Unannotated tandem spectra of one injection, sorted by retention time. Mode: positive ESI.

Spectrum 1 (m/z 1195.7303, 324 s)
602.3505 999
616.3650 775
603.3537 130
617.3680 105

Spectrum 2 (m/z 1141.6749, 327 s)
594.3840 999
453.3057 454
481.2992 357
194.1171 349
566.3893 257
142.0260 149
595.3870 139
157.0967 94
368.2542 76
175.1073 59
212.1275 54
340.2219 49
271.1646 48
454.3089 47
114.0547 42

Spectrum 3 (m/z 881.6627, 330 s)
288.2889 999
594.3845 132
289.2924 106
106.0860 73
481.3007 57
453.3061 52
114.0547 47
194.1172 45

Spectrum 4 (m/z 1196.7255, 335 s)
616.3658 999
602.3511 747
617.3689 447
603.3542 331
604.3608 57
618.3716 48

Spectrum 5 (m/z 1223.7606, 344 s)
616.3656 999
630.3809 563
617.3687 153
631.3842 93

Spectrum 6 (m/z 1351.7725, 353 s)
338.0989 999
126.0910 623
240.1224 457
224.0677 289
142.0261 54
608.4002 54
339.1020 47
453.3055 43

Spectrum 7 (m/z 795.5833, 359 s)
318.2994 999
60.0445 606
300.2890 197
282.2786 181
306.2785 179
319.3030 107

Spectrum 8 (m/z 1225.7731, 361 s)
630.3810 999
618.3808 771
631.3842 251
617.3682 122
619.3840 113
616.3658 99

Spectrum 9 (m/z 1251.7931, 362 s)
644.3960 999
630.3808 928
645.3991 143
631.3840 131

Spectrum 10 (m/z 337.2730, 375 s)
337.2754 999
81.0697 567
95.0853 496
67.0542 420
69.0698 319
109.1010 225
83.0854 200
93.0697 170
55.0545 166
57.0337 129
107.0853 122
97.1010 118
123.1166 117
121.1009 115
79.0541 100
133.1010 96
119.0853 76
135.1166 75
105.0697 71
91.0540 65
147.1165 61
161.1321 61
97.0647 48
263.2364 47
189.1634 47
149.1322 46
57.0701 43
137.1321 42

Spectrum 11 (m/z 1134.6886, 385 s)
313.2727 999
454.2914 171
436.2808 122
314.2762 79
282.2784 77
155.0099 52
393.2390 46

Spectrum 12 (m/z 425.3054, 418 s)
173.0957 999
69.0698 811
95.0854 677
425.3080 618
81.0697 559
83.0854 557
109.1010 459
123.1166 416
243.1376 415
407.2955 250
225.1270 226
107.0853 219
67.0542 217
57.0700 211
197.1321 182
121.1009 172
187.1114 150
55.0545 149
93.0698 146
137.1322 141
135.1165 136
283.1690 133
119.0854 132
97.0283 130
99.0438 130
157.1010 128
171.0801 121
147.1165 120

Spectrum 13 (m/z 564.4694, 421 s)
564.4692 999
184.0730 190
310.2455 36
422.3698 29
86.0963 12

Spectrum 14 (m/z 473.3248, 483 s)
253.1946 999
473.3218 738
195.0989 274
455.3141 181
81.0697 119
254.1980 109
69.0698 108
95.0854 103
149.1321 99
173.1321 98
432.1749 90
147.1166 88
109.1011 83
85.0648 68
113.0593 68
157.1011 67
105.0698 66
207.1007 62
121.1010 59
395.2926 58
313.2180 57
195.0649 57
93.0696 57
67.0544 54
397.2726 54
281.1726 48
69.9861 48
161.1322 45

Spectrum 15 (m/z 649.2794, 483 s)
608.2528 999
649.2786 202
609.2548 179
184.0730 53

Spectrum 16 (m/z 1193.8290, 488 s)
210.1483 999
228.1588 443
100.1118 295
682.4603 245
200.1640 172
328.2108 152
555.3616 87
455.3102 53
211.1516 51

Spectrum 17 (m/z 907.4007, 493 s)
907.4006 999
282.1458 487
299.1480 242
613.2311 222
298.1406 216
280.1303 87
608.2526 77
283.1494 44
614.2353 41
372.0854 36
323.1725 32
631.2433 29
300.1526 28
583.1832 21

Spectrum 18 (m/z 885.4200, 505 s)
608.2527 999
609.2547 220
649.2784 213
650.2815 52

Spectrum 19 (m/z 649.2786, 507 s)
608.2528 999
649.2789 219
609.2548 215

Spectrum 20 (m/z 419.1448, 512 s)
395.1269 999
372.1106 701
396.1292 376
377.1156 361
419.1452 280
373.1133 228
397.1252 158
378.1181 143
374.1091 108
354.0995 93
379.1145 62

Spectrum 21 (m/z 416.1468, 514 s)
393.1308 999
370.1148 621
375.1198 348
416.1467 336
394.1337 129
271.2051 108
398.2672 85
352.1035 82
200.0913 78
371.1179 72
253.1944 56
376.1230 43
309.2779 42

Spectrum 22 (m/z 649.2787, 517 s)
608.2528 999
184.0730 264
649.2788 229
609.2549 182

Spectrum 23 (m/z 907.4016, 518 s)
907.4005 999
282.1459 547
299.1481 249
613.2313 245
298.1406 242
280.1302 95
305.9798 91
608.2524 90
283.1492 58
614.2333 54
104.1068 47
372.0862 38
323.1721 38
631.2405 29
300.1522 27
583.1835 27

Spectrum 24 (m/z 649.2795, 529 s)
608.2531 999
649.2792 247
609.2549 197

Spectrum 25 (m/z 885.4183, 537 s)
608.2527 999
649.2786 250
609.2547 228
650.2813 60

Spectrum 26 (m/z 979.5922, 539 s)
979.5926 999
699.3530 473
537.3021 378
700.3561 92
538.3055 59
365.1041 59
817.5402 56
306.2782 49
421.1304 31
347.0935 28
203.0522 21
259.0783 19

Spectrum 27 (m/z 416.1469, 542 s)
393.1307 999
370.1148 767
416.1466 443
375.1198 352
394.1337 130
352.1037 98
371.1180 82
398.2676 57
200.0912 56
376.1231 49
58.0653 49

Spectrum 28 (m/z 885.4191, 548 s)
608.2524 999
649.2783 229
609.2545 221
650.2811 58

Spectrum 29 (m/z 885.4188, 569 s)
608.2525 999
649.2784 226
609.2546 217
650.2812 56

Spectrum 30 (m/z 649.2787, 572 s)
608.2528 999
163.0386 348
649.2789 248
609.2545 193
339.2885 56
275.1998 51

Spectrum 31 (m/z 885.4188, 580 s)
608.2524 999
649.2783 235
609.2544 220
650.2812 53

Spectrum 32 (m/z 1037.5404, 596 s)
760.3710 999
608.2527 873
742.3614 737
671.3132 224
609.2539 220
649.2788 215
761.3742 174
518.2068 165
529.1970 147
416.1379 143
689.3232 143
184.0730 127
743.3652 118
444.1327 108
513.1635 108
545.1946 99
650.2815 96
542.2049 66
417.0727 59
459.1185 53
433.2141 52
783.3865 49
163.0387 47
232.0945 47
669.2960 44
528.1890 43
546.1994 42
483.2108 40

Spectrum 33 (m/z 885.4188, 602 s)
608.2524 999
649.2783 256
609.2545 219
650.2811 60

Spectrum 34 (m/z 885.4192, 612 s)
608.2527 999
649.2786 260
609.2547 214
650.2815 69

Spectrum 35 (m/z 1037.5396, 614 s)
760.3708 999
608.2527 685
742.3613 652
671.3124 204
649.2781 191
761.3755 189
518.2063 178
689.3210 158
529.1973 143
743.3647 132
513.1646 118
609.2542 116
416.1375 114
444.1328 97
545.1931 94
542.2059 75
650.2813 64
184.0732 50
528.1898 50
783.3824 47
445.1013 44
472.1282 43
712.3380 43
417.0721 43
546.1996 43
672.3139 43
669.2988 42
433.2145 40

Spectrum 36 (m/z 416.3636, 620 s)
151.0750 999
416.3636 417
150.0672 267
191.1063 261
152.0823 108
177.0906 50

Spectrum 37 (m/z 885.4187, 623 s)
608.2528 999
649.2787 256
609.2548 217
650.2812 64

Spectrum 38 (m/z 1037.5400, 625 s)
760.3709 999
742.3613 695
608.2529 595
761.3738 195
671.3124 186
518.2062 157
689.3220 152
649.2783 148
529.1969 138
743.3647 132
609.2549 113
513.1647 98
545.1932 85
416.1382 84
444.1331 82
542.2062 57
650.2814 55
483.2090 44
417.0718 43
783.3807 42
528.1894 42
445.1067 41

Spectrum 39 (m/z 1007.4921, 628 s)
608.2527 999
649.2787 283
609.2550 184
650.2812 64

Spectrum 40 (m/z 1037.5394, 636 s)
760.3707 999
742.3613 762
608.2524 635
761.3730 179
671.3123 172
518.2067 166
649.2790 162
689.3211 162
743.3643 125
529.1986 111
609.2548 108
416.1385 87
513.1640 87
444.1331 80
545.1944 77
542.2070 60
650.2788 60
712.3409 51
184.0733 49
783.3900 48
528.1924 41

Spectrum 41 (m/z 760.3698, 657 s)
184.0731 999
760.3701 380
671.3130 176
529.1985 174
689.3255 134
185.0763 78
545.1930 75
742.3576 72
86.0962 71
712.3360 54
81.0698 44
518.2057 44

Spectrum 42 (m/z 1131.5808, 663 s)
912.4913 999
484.2130 746
412.1559 653
841.4401 542
1131.5728 537
502.2236 520
525.2395 365
913.4958 280
769.3845 263
430.1661 227
465.1313 206
501.2160 200
697.3109 183
869.4733 167
410.1395 143
485.2183 143
440.1868 134
842.4466 120
412.2811 118
453.1828 115
483.2068 113
236.0886 111
413.1606 111
607.2422 108
823.4299 100
609.2907 94
428.1513 86
894.4799 84

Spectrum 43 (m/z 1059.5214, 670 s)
1059.5228 999
648.2443 641
608.2527 633
450.2599 473
523.1845 201
649.2614 173
299.1480 172
236.0887 165
282.1458 148
800.3661 129
380.2193 127
765.3474 122
782.3527 102
609.2579 93
451.2646 55
522.1872 54
184.0969 52
783.3605 46
566.1682 45
81.0699 39
406.2357 37
613.2258 37
378.2035 34
525.2020 33

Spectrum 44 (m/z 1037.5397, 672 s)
760.3704 999
742.3608 743
608.2524 615
761.3730 246
671.3120 184
649.2773 181
518.2062 174
743.3641 172
689.3211 144
609.2546 130
529.1967 120
416.1382 101
444.1333 91
513.1638 88
545.1926 75
542.2073 56
650.2792 56
783.3887 49
528.1918 49
417.0730 43
472.1250 42
712.3407 40

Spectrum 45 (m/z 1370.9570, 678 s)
495.2645 999
551.3271 573
663.4512 569
607.3893 429
439.2019 420
496.2678 286
664.4546 222
552.3307 193
608.3926 162
383.1394 122
440.2052 104
708.5079 75

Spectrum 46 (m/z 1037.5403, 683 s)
760.3708 999
608.2531 851
742.3613 825
518.2056 269
671.3123 231
649.2808 227
761.3762 227
689.3220 179
743.3664 175
529.1983 156
609.2559 149
513.1639 147
416.1371 135
444.1347 120
545.1939 97
650.2805 85
542.2091 83
417.0702 69
528.1909 63
783.3873 60
445.1061 59
459.1183 58
483.2037 57
546.2003 54
472.1279 54
527.1843 48
672.3126 45
712.3378 41

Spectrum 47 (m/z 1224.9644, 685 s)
306.2783 999
495.2646 625
439.2020 411
324.2887 287
551.3274 241
607.3895 187
383.1395 180
663.4512 137
496.2680 97
307.2835 85
282.2785 71
327.0769 54
440.2056 51

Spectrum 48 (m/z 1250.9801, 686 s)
306.2784 999
495.2647 740
308.2940 438
439.2020 437
551.3275 311
324.2888 305
607.3896 260
663.4515 218
383.1396 214
326.3045 142
496.2683 103
307.2838 76
327.0773 64
440.2054 53
552.3310 47
608.3934 44

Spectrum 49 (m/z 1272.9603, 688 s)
610.5146 999
611.5180 201
685.4323 194
609.2567 53
686.4349 43

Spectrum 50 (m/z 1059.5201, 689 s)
1059.5219 999
648.2442 717
608.2527 650
450.2603 499
282.1458 187
523.1855 183
299.1483 179
236.0887 178
649.2648 163
380.2190 114
800.3642 112
765.3506 105
782.3527 92
609.2541 86
451.2644 68
783.3569 61
522.1799 59
566.1675 49
284.1606 42
613.2338 42
525.2019 39
492.1419 36
406.2340 34
378.2036 34
650.2827 34
434.2663 33
432.2497 32
374.1016 30

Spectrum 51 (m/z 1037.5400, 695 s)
760.3708 999
742.3613 697
608.2527 664
671.3122 216
518.2062 200
761.3742 190
649.2780 166
689.3221 165
529.1978 157
743.3641 130
416.1375 113
444.1335 110
513.1636 109
609.2549 100
545.1931 97
650.2798 70
542.2063 62
483.2087 55
417.0723 49
712.3387 47
459.1187 47
528.1906 46
445.0967 44
433.2135 42
546.1984 41
472.1249 40

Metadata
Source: Alternaria
MS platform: Q Exactive
Run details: extract: ethyl acetate; material: fungal culture extract; method: C18 reverse phase, positive ESI, Q Exactive; time: 3 weeks
Data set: Chemical and Genetic Fungal Diversity
MassIVE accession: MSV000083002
